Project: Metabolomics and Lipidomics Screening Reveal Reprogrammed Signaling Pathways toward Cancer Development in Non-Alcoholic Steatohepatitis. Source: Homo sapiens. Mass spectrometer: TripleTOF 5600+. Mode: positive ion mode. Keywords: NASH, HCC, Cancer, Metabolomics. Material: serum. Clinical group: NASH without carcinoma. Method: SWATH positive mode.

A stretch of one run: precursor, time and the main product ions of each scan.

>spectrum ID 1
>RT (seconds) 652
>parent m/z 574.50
343.1660;100
344.1706;40
345.1646;4
464.2201;4
465.2251;6
466.2332;17
467.2414;16
468.2450;4
561.4909;3
562.3840;6

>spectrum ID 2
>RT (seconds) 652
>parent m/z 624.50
355.0706;60
606.4097;65
607.4112;41
610.1891;100
611.1835;59
611.3658;24
612.1877;57
613.1769;22
613.2925;89
614.3154;27
615.4317;36
617.4581;45
619.4895;49
620.4906;29

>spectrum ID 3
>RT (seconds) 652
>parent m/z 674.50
429.0878;24
430.2935;21
650.4207;44
651.4372;38
654.3287;22
655.3003;32
655.3710;41
657.2393;44
657.3251;24
662.2927;24
664.3284;38
669.3326;24
671.3521;100
672.3671;58

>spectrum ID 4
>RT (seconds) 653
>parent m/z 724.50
610.1581;57
611.2350;65
625.1404;48
657.3255;77
675.0852;55
675.3403;48
689.3134;83
691.4114;60
699.2778;72
701.3685;100
713.3320;63
715.3795;47
716.3408;52
717.3399;59

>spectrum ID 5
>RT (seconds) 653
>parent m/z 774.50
752.3179;54
754.3777;45
758.2157;85
759.2178;59
760.2137;62
760.3835;51
763.3956;59
764.1204;48
765.4246;67
768.4184;56
768.4977;56
770.3816;100
771.3801;56
772.3872;47

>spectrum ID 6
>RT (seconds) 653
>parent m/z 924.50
901.7639;32
901.9682;33
902.1774;32
902.5842;49
902.6770;42
902.7369;59
902.8224;41
902.8965;52
905.0862;30
905.3435;32
905.4545;100
905.5753;41
906.1038;35
906.4697;37

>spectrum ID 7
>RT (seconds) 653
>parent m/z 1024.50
988.3777;44
1001.4212;46
1001.6154;44
1003.1626;48
1009.5408;70
1010.5826;72
1012.6234;76
1015.8883;70
1016.2469;48
1016.4165;55
1016.6415;91
1019.4453;55
1020.5937;100
1021.6357;48

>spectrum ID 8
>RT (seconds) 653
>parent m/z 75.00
53.0029;11
54.0377;4
58.8639;6
59.0491;100
60.0503;11
60.0819;7
61.0394;18
65.0389;8
68.0551;3
69.0445;10
70.0659;10

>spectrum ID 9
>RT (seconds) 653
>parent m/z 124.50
58.0659;71
59.0494;56
59.0731;18
65.0407;29
70.0650;41
72.0810;17
73.0648;20
77.0382;16
84.0451;19
86.0982;20
91.0565;18
118.0880;100
119.0932;35
121.0340;17

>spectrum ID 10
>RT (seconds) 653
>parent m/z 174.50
77.0375;38
84.9571;41
118.0637;36
120.0799;72
131.0884;55
135.0435;66
147.0802;37
149.0208;100
151.1063;43
152.0602;56
162.1128;77
170.0620;45
170.0956;58
172.1023;38

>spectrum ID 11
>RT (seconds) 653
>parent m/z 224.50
125.0135;41
146.0614;14
149.0226;41
159.0661;21
165.0577;19
177.0556;10
181.0871;10
188.0720;12
203.0640;100
204.0691;15
204.1575;12
205.1599;29
217.1054;13
220.1834;17

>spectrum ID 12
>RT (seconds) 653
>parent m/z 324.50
112.8975;20
215.1186;100
216.1168;22
242.1056;26
255.1142;30
256.1190;24
269.1322;34
283.1072;34
297.1263;30
301.1300;47
310.2057;39
313.1483;19
315.1338;99
315.2374;20

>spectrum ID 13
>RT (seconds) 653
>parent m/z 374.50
112.8959;30
114.8925;22
129.0548;27
149.0221;100
204.0950;24
232.0850;21
266.9940;37
344.1478;22
355.0697;47
362.1518;54
363.2184;27
369.1491;42
371.1006;56
371.2325;48

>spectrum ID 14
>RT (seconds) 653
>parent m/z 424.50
89.0594;48
131.0700;40
133.0839;100
177.1081;51
207.0299;35
221.0827;52
295.1051;57
299.1383;32
353.2143;33
405.1791;41
409.1890;35
411.2578;98
412.2586;39
415.2507;50

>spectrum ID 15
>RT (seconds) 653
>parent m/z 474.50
89.0581;14
133.0855;26
177.1120;14
221.0840;6
221.1376;6
341.0177;16
397.2421;6
429.0852;12
430.0851;7
445.1195;17
446.1309;7
451.2111;6
455.2842;28
472.3104;100

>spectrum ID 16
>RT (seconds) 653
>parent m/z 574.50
343.1663;100
343.2325;5
344.1700;40
345.1727;4
466.2346;13
467.2372;18
468.2436;5
557.4715;4
559.4730;6
562.3836;5
563.3511;4
564.3394;4
567.2606;4
569.2732;4

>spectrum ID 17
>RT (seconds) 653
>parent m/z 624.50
281.0521;27
355.0732;51
356.0737;28
606.3281;28
606.4032;84
607.4150;44
610.1850;100
611.1867;69
612.1852;53
613.3026;81
614.2907;51
615.4481;30
617.4766;42
619.4847;64

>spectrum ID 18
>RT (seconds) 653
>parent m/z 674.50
429.1555;14
650.4233;39
651.4205;43
652.4169;19
653.2800;20
655.3035;28
655.3713;39
657.2319;41
661.2939;14
664.3156;25
665.3163;25
669.3342;29
671.3540;100
672.3694;30

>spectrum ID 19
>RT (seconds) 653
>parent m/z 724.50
608.1326;66
699.2774;39
701.3775;100
708.4399;38
709.2733;42
709.4374;38
711.2746;32
711.3516;47
712.3275;46
713.3580;54
717.2479;32
718.4083;34
719.2395;34
719.3428;38

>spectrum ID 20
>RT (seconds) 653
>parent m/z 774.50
752.7665;40
753.4383;52
757.3726;48
758.2226;67
759.2350;47
760.1985;40
761.2405;45
764.3884;39
765.4281;40
766.4279;73
768.4796;53
770.3753;100
771.3745;83
772.3693;69

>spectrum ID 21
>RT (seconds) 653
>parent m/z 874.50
849.5239;64
854.1528;58
854.5185;67
855.1743;93
857.3362;73
857.5264;100
857.7339;80
861.4337;94
861.5193;60
862.4586;67
864.4706;69
867.0197;63
867.4074;98
869.5443;63

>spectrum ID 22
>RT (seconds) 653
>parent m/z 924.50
899.7577;47
901.5479;51
901.7625;47
902.5029;50
902.5873;48
902.6630;56
902.7391;52
902.8159;75
902.8942;54
902.9761;61
903.0463;43
905.4140;47
905.5049;100
922.5236;43

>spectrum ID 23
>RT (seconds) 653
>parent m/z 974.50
950.5010;54
954.1260;53
957.5956;53
960.5989;66
960.9525;53
965.5375;87
967.5140;100
969.5945;53
972.6025;95

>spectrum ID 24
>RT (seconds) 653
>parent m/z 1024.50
1007.0952;29
1007.5007;43
1008.7759;29
1009.5349;100
1010.5589;40
1011.3948;28
1011.6136;32
1013.4240;32
1015.4368;29
1015.8782;34
1016.1323;30
1016.6300;33
1018.1317;29
1021.5781;30

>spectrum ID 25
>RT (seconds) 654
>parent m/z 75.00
53.0395;4
54.0450;5
55.0536;10
56.0495;4
57.0646;3
58.0299;5
59.0489;100
60.0491;8
61.0378;6
68.0506;5
69.0450;10
70.0615;8
72.0421;5
73.0583;4

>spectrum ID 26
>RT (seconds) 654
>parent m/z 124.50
58.0654;57
59.0497;51
59.0728;18
60.0447;14
61.0339;19
65.0385;23
70.0637;33
72.0803;20
73.0639;18
77.0371;18
89.0592;13
91.0536;14
118.0851;100
121.0257;13

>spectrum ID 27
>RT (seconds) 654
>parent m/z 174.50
59.0487;31
67.0543;31
73.0639;29
84.9580;37
91.0538;32
103.0452;40
105.0680;29
120.0815;49
135.0427;56
135.0949;46
148.1014;29
149.0199;100
159.0690;38
162.1120;82

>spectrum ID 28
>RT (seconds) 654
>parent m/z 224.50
125.0145;38
143.0214;12
149.0234;47
159.0658;16
165.0574;12
177.0569;12
203.0606;100
204.0652;14
205.1597;47
207.1613;12
217.1086;9
219.1737;16
220.1826;14
222.1204;12

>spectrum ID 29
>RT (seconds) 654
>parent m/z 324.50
112.8947;9
197.9274;8
201.0467;9
215.1185;100
216.1183;15
227.1164;8
241.0947;10
255.1105;10
269.1300;10
283.1088;10
299.1379;8
301.1304;21
310.2043;15
315.1337;34

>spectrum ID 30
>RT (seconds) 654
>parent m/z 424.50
89.0575;100
112.8938;62
133.0848;73
149.0210;54
177.1094;59
185.1180;72
207.0328;64
287.1320;50
295.1035;45
353.2144;46
410.1248;38
411.2580;88
412.2729;47
418.1539;41

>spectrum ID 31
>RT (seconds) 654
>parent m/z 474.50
89.0590;12
133.0857;21
177.1142;10
221.0848;8
341.0166;15
342.0217;7
345.1476;9
397.2448;8
429.0856;8
445.1251;15
446.1281;9
447.1239;7
455.2875;22
472.3138;100

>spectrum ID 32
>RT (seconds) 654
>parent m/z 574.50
343.1675;100
343.2206;4
344.1718;37
345.1726;6
464.2154;4
465.2336;4
466.2368;10
467.2398;16
557.4595;4
559.4694;7
560.4872;4
561.4926;7
564.3682;5
570.2985;6

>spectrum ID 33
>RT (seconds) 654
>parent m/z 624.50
355.0683;49
356.0700;12
606.4048;42
607.4093;17
610.1811;100
611.1849;43
612.1827;48
613.1866;19
613.3031;30
615.4539;13
617.4742;24
619.4819;31
620.3025;12
620.5047;16

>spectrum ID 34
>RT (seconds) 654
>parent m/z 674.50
429.0846;15
650.4310;48
651.4301;22
652.4340;15
655.3914;23
656.3705;15
659.3575;16
664.3245;33
665.3269;15
668.3663;18
669.3242;15
670.3299;16
671.3586;100
672.3616;47

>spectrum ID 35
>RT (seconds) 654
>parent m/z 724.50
607.1294;58
611.2528;58
698.7709;62
699.2814;99
701.3501;79
704.3461;96
707.2747;59
708.3727;68
711.2792;62
713.3303;65
718.4080;62
719.2664;72
720.3137;100
722.4446;57

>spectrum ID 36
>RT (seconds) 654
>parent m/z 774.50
752.3014;63
753.3069;38
753.4647;34
757.3676;42
758.2305;56
759.2396;46
761.2213;31
761.3811;32
765.4182;42
765.8064;30
766.4250;52
770.3610;70
771.3936;100
772.3755;59

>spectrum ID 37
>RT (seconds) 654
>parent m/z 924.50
902.1695;47
902.5122;52
902.5818;84
902.6730;76
902.7462;73
902.8246;83
902.9655;50
904.5367;53
905.3672;48
905.4882;100
906.2523;48
906.4881;69
915.4385;46
919.5514;52

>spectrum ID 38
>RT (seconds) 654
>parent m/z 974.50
905.4000;52
951.0945;55
954.1190;75
959.5900;62
960.6008;66
962.7775;56
965.5389;73
968.4380;80
968.7963;75
972.5885;100

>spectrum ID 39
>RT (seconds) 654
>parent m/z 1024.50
1003.6198;38
1003.9257;36
1007.5033;42
1009.5480;100
1010.5548;41
1012.0416;35
1012.8675;35
1015.9224;36
1016.1541;70
1016.3838;38
1016.6296;58
1017.2049;38
1020.4102;35
1022.5363;54

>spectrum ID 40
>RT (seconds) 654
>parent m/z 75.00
53.0010;17
53.0370;11
56.0514;4
58.8670;4
59.0483;100
60.0531;5
60.0799;8
61.0395;15
69.0452;18
70.0642;8

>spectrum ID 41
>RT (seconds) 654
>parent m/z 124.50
58.0647;93
59.0481;53
59.0737;13
65.0387;42
70.0637;25
72.0798;19
73.0633;19
77.0373;13
91.0545;23
107.0733;22
109.0087;31
115.0607;12
118.0848;100
121.0317;21

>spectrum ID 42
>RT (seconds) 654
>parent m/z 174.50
77.0390;36
110.0669;30
120.0788;53
125.9854;31
135.0440;35
149.0212;100
151.1174;35
155.1073;38
159.0773;36
162.1135;87
163.0361;61
163.1237;39
166.0823;34
171.1471;45

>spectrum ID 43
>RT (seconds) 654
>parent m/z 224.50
125.0171;37
145.0989;9
149.0241;32
159.0671;17
165.0650;11
181.0904;11
188.0708;10
203.0636;100
204.0654;16
205.1605;40
207.1693;10
214.0878;9
217.1084;18
220.1835;16

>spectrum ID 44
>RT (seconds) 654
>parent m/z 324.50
174.0946;7
187.1198;10
215.1181;100
216.1204;17
241.1061;9
255.1129;8
269.1317;15
284.1141;9
297.1233;11
301.1146;8
301.1437;15
310.1995;16
315.1347;40
316.1288;14

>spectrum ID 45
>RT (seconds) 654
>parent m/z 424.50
89.0590;63
112.8961;48
133.0853;91
177.1139;65
207.0284;53
221.0861;61
295.1061;65
404.2083;51
411.2568;73
412.2764;98
413.2711;62
414.2948;68
415.2467;100
416.2567;79

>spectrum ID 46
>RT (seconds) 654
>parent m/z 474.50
89.0581;14
133.0850;22
177.1103;10
295.1002;8
341.0130;18
345.1399;18
369.1201;8
429.0900;8
445.1188;18
446.1192;8
455.2852;20
459.1635;6
470.2295;10
472.3099;100

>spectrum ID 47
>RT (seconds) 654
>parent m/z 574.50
325.2159;3
343.1631;100
344.1674;28
345.1687;4
464.2160;3
466.2304;15
467.2345;12
557.3263;3
559.4709;8
561.4845;5
562.4827;3
563.3623;5
568.3311;4
569.3615;4

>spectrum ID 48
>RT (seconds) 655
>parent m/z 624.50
221.0825;19
355.0647;55
356.0744;19
606.4022;51
607.3192;19
607.4157;21
610.1777;100
611.1883;50
611.3452;21
612.1779;42
613.3025;50
615.4293;25
617.4614;41
619.4863;28

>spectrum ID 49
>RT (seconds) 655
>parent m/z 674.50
429.0912;13
650.4289;45
651.4360;17
654.3551;12
655.3861;22
656.3873;15
657.2363;26
657.3424;15
658.2457;12
664.3220;32
665.3334;13
669.3168;19
671.3643;100
672.3532;25

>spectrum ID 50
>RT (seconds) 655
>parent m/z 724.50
699.2905;74
701.3636;100
703.2473;72
703.3571;57
709.2758;62
709.4447;98
712.2633;67
712.4037;62
715.3013;57
717.2596;62
717.3585;78
718.3661;65
719.2209;57
721.3517;60

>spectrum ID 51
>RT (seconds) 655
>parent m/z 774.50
281.0483;41
752.3249;51
757.4304;52
758.2116;59
758.3740;37
759.2296;68
760.2112;45
762.7272;41
763.4119;44
768.4922;45
770.3662;78
771.3627;67
772.3862;100
772.7708;37

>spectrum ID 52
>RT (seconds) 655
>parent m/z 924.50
901.7695;36
902.1863;36
902.5912;49
902.6698;44
902.7456;40
902.8240;38
903.1381;28
905.0679;34
905.4598;100
905.6688;30
905.9062;30
906.4004;35
911.5632;42
920.7676;27

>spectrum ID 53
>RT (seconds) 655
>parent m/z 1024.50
994.0137;51
999.8638;49
1000.7754;50
1008.3260;44
1008.5765;68
1009.5500;100
1010.0869;44
1010.5185;72
1011.6337;46
1014.8501;63
1015.2119;50
1016.6121;85
1017.6179;50
1021.6154;76

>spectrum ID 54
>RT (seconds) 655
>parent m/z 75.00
53.0020;13
53.0395;6
59.0497;100
60.0603;6
61.0300;13
61.0408;4
65.0385;3
69.0435;8
70.0669;4

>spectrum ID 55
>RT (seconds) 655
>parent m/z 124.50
55.0545;17
58.0655;55
59.0498;49
65.0388;16
70.0654;17
72.0802;13
73.0646;26
77.0393;19
91.0560;12
93.0428;15
107.0797;13
118.0865;100
121.0273;16
122.0967;10

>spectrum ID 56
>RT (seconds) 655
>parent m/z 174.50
84.9607;37
91.0538;36
93.0659;34
115.0575;29
120.0798;48
121.0735;39
133.0671;32
135.0470;52
135.1015;28
149.0255;100
151.1123;34
162.1129;94
163.0402;41
170.0935;30

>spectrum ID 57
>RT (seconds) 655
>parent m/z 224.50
77.0375;19
91.0532;26
93.0704;18
105.0689;17
125.0156;68
146.0628;20
149.0244;62
159.0673;17
173.0921;20
203.0620;100
204.0636;22
205.1593;46
219.1766;17
220.1810;20

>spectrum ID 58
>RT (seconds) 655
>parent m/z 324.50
187.1225;7
213.1063;6
215.1184;100
216.1204;13
241.0977;6
255.1118;6
269.1322;13
283.1039;7
301.1422;16
307.0982;7
310.2022;6
315.1344;34
316.1326;6
317.1387;9

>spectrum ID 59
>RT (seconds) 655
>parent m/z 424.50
89.0582;57
133.0862;91
177.1116;71
207.0332;53
221.0862;45
281.0536;62
295.1034;54
405.1872;69
407.1878;54
409.1919;63
411.2555;74
412.2814;84
415.2595;100
418.1473;50

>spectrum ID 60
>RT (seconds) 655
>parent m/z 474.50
89.0590;18
133.0860;29
147.0657;10
177.1118;15
221.0847;8
341.0193;26
345.1460;36
369.1247;9
429.0885;12
430.0905;8
445.1174;16
455.2846;28
470.2273;14
472.3130;100
